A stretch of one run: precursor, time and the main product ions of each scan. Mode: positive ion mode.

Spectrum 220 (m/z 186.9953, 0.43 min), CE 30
104.993:100 140.994:1

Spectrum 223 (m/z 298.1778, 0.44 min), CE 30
58.948:19 92.102:36 94.118:23 143.117:26 193.108:33 239.113:100 244.938:25

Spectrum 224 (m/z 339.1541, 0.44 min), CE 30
62.983:100 89.052:5 92.104:11 96.058:5 253.998:6 288.961:6 339.155:43

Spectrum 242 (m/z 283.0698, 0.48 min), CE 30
89.060:2 95.086:3 97.056:2 104.993:3 119.049:4 211.937:2 225.042:3 283.070:100

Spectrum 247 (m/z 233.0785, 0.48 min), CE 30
73.100:17 92.103:39 130.086:100 132.007:48 132.991:31 173.033:45 176.142:17 191.043:49 233.079:37

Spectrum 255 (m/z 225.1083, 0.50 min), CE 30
86.042:4 92.103:4 101.009:16 119.019:62 124.025:11 137.029:14 142.035:100 160.045:30 161.066:34 164.930:11 165.052:4 179.076:16 184.082:6 203.191:4 207.150:4

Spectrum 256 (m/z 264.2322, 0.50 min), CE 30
77.078:9 92.104:18 114.139:9 264.232:100

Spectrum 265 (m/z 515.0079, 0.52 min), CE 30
58.978:6 92.104:15 104.023:8 104.993:96 161.004:8 186.995:100 219.110:8 255.820:8 268.998:42 324.167:8

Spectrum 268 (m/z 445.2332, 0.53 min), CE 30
58.990:6 59.061:100 92.103:11 93.010:7 438.122:8

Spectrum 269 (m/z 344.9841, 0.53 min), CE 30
92.101:10 104.993:100 116.976:8 180.905:10 196.978:8 202.886:16 220.896:9 262.982:30 285.122:13

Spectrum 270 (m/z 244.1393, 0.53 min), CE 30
92.104:5 101.009:25 119.019:95 137.029:29 142.035:56 159.950:5 160.045:21 161.066:100 179.076:53 184.081:5 194.840:4

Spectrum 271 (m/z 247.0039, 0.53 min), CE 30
82.945:23 104.993:100 159.092:7 164.930:33 186.913:14 188.069:12

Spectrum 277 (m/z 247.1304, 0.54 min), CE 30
60.065:8 82.946:25 92.104:20 104.993:100 164.929:18 188.070:10 247.130:11

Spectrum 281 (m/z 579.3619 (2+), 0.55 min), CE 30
89.060:100 105.070:55 133.087:46 145.944:42 282.061:41 452.401:44 723.099:45

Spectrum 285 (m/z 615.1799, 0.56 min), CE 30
56.932:42 92.104:95 128.995:43 597.841:42 615.180:100

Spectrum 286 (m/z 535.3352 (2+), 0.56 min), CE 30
75.757:43 76.981:43 88.598:45 89.060:71 92.101:50 105.070:100 107.743:42 109.630:51 121.065:57 124.738:46 133.086:64 205.853:45 257.900:50 1018.089:60 1028.741:51

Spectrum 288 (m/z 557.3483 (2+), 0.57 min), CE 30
89.060:58 92.103:100 95.849:42 105.070:91 120.892:49 133.085:61 161.218:45 182.625:45 192.084:45 309.548:47 325.078:51 660.811:59 780.545:49 876.420:50 1026.480:60

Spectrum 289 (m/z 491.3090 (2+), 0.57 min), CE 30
89.060:26 92.102:31 92.925:20 101.887:16 105.070:100 133.086:29 140.179:18 151.417:19 175.050:17 204.369:17 406.042:18 623.482:19

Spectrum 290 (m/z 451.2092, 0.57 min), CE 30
92.103:100 121.908:23 179.985:20 271.712:21 346.926:20

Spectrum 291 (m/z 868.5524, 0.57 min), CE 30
78.088:22 92.104:100 102.978:20 107.001:20 132.079:21 298.172:22 299.219:22 551.303:29 744.712:26

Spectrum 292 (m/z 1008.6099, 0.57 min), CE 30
92.102:100 280.313:19 310.099:21 674.733:24

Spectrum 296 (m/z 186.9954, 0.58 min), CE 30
98.984:2 104.993:100 140.995:1 169.112:1

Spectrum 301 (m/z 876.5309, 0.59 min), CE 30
77.113:66 89.060:74 92.104:100 113.032:67 487.800:62 523.239:64 566.301:73

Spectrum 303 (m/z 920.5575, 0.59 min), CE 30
92.104:100 102.003:47 156.137:45 255.142:45 272.296:46

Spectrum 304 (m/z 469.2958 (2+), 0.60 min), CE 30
71.981:53 95.630:55 120.316:61 153.425:63 168.175:100 212.065:71 282.861:99 528.477:81 764.979:66

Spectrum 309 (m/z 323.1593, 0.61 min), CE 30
65.924:1 84.934:1 85.881:2 92.101:4 92.107:3 104.993:5 323.159:100

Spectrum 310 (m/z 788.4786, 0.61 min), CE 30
92.101:53 92.106:64 105.070:100 133.086:79 185.042:49 206.035:47 434.430:74 452.686:56 633.556:63

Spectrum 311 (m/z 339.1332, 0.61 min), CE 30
50.768:5 54.376:5 92.102:27 142.439:6 228.486:7 282.760:7 339.133:100

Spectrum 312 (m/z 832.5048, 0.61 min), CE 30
76.943:44 92.100:88 92.106:100 320.826:37 380.390:45

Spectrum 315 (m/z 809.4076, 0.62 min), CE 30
84.914:74 90.983:95 484.913:91 656.653:100 809.402:98

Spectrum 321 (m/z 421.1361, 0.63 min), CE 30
51.957:3 100.046:4 142.947:5 255.282:4 312.674:4 323.160:12 339.133:100 343.104:4 361.115:12 376.051:4

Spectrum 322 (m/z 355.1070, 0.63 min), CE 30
92.101:11 140.906:11 285.325:12 355.107:100

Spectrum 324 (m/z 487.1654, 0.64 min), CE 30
59.061:4 113.045:3 167.167:3 323.159:100

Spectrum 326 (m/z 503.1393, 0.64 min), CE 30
72.890:12 245.119:12 339.134:100 346.367:13

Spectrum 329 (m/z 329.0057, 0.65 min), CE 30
92.104:19 98.985:100 102.888:13 104.993:75 174.134:10

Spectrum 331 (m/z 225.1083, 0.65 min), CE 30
57.997:2 74.995:2 92.102:5 101.009:26 119.019:57 124.025:15 137.029:16 142.035:100 143.056:3 160.045:17 161.066:42 164.931:3 165.051:4 179.076:21

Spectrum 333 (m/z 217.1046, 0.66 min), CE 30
75.053:6 92.105:5 121.020:4 134.928:6 152.938:16 173.081:6 217.105:100

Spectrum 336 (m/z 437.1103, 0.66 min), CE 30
59.061:33 62.069:31 72.016:40 92.103:56 156.139:46 210.120:58 247.965:36 355.106:100

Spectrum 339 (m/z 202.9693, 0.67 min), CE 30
60.927:6 92.102:12 101.009:23 119.019:100 120.966:32 137.030:46 161.066:22 174.205:7 179.076:31 179.978:12

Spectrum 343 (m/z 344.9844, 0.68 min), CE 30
73.014:10 104.993:100 262.981:30 328.353:12

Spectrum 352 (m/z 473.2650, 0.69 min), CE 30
56.941:3 59.061:100 60.947:3 95.051:4 129.933:4 378.101:4 440.992:4

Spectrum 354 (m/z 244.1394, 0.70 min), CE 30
91.079:4 92.103:8 101.009:27 119.019:97 124.025:15 130.144:4 137.030:30 142.035:78 160.045:17 161.029:6 161.066:100 179.041:6 179.076:56 184.082:5

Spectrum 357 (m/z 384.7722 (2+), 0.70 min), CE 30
56.148:11 56.537:11 56.851:12 92.105:16 92.573:17 102.092:100 117.851:13 121.491:15 123.117:20 144.187:13 150.322:13 154.533:13 183.227:15 375.745:17 451.207:16

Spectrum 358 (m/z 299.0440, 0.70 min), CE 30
92.101:24 198.128:15 221.077:14 285.740:14 299.042:100

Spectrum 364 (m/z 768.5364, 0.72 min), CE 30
66.923:29 102.092:100 142.939:28 289.096:31 427.345:33 768.539:46

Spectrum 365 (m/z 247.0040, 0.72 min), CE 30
82.945:11 92.103:16 95.104:11 98.984:13 104.993:100 110.879:12 123.151:13 152.033:13 162.955:12 164.930:26 242.919:14

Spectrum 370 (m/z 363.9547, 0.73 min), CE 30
55.934:18 104.993:100 161.148:23 167.841:22 194.105:23 323.159:64

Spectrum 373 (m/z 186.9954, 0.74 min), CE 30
67.069:1 77.062:2 92.103:4 98.984:3 104.993:100 120.911:2 162.883:2

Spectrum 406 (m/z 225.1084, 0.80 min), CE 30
72.910:2 92.104:4 101.009:17 119.019:57 124.025:12 137.030:20 142.035:100 160.046:27 161.066:32 165.051:3 169.033:2 179.040:3 179.076:18 184.082:4 193.204:2 207.150:3

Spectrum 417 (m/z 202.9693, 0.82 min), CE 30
89.087:7 92.105:9 101.009:19 105.059:7 111.907:10 115.932:7 119.019:100 120.965:19 137.029:36 146.979:7 161.066:18 175.885:7 179.978:22

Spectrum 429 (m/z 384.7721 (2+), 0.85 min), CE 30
56.870:9 62.736:8 72.834:8 81.070:10 92.102:18 102.092:100 113.359:9 117.610:10 202.108:15 234.176:11 334.727:31 369.588:11 384.772:89 524.704:10 545.937:11 585.371:28

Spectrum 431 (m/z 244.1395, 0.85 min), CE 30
101.009:17 119.019:75 124.025:6 137.030:26 142.035:62 143.055:4 160.046:18 161.066:100 179.076:55 179.979:4 184.082:10

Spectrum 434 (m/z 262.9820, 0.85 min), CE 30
92.104:44 95.971:19 104.993:79 116.071:25 119.019:65 161.066:100 179.076:38

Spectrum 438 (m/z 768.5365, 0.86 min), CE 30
83.941:19 92.106:22 100.053:27 102.092:69 255.804:23 385.272:27 768.530:100

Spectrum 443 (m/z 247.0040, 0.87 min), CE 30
58.741:18 92.103:39 104.993:100 121.439:18 126.737:22 137.327:24 139.339:24 164.447:20 169.663:20

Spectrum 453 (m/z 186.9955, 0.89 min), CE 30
79.000:6 98.984:8 99.033:5 104.993:100 183.085:6

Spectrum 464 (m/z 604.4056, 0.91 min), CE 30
61.035:66 82.892:73 91.947:67 92.105:100 113.889:73 133.917:81 465.275:82

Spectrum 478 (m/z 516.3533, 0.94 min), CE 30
84.020:17 87.045:40 88.871:19 163.112:40 193.087:34 219.174:100 249.148:72 305.211:28 332.890:22

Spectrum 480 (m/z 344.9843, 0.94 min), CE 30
104.993:100 145.961:19 282.818:21 305.052:24

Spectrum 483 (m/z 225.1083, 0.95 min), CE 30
82.999:3 101.009:15 108.041:2 119.019:50 124.024:10 137.030:17 142.035:100 160.045:25 161.066:34 165.050:3 179.076:17 184.082:5

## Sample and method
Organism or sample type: Homo sapiens
Mass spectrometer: Thermo Q Exactive Orbitrap
Run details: material: cultured CD34+-derived reticulocytes; extract: MeOH:MeCN:H2O (5:3:2); method: lipidomics, positive mode
Dataset: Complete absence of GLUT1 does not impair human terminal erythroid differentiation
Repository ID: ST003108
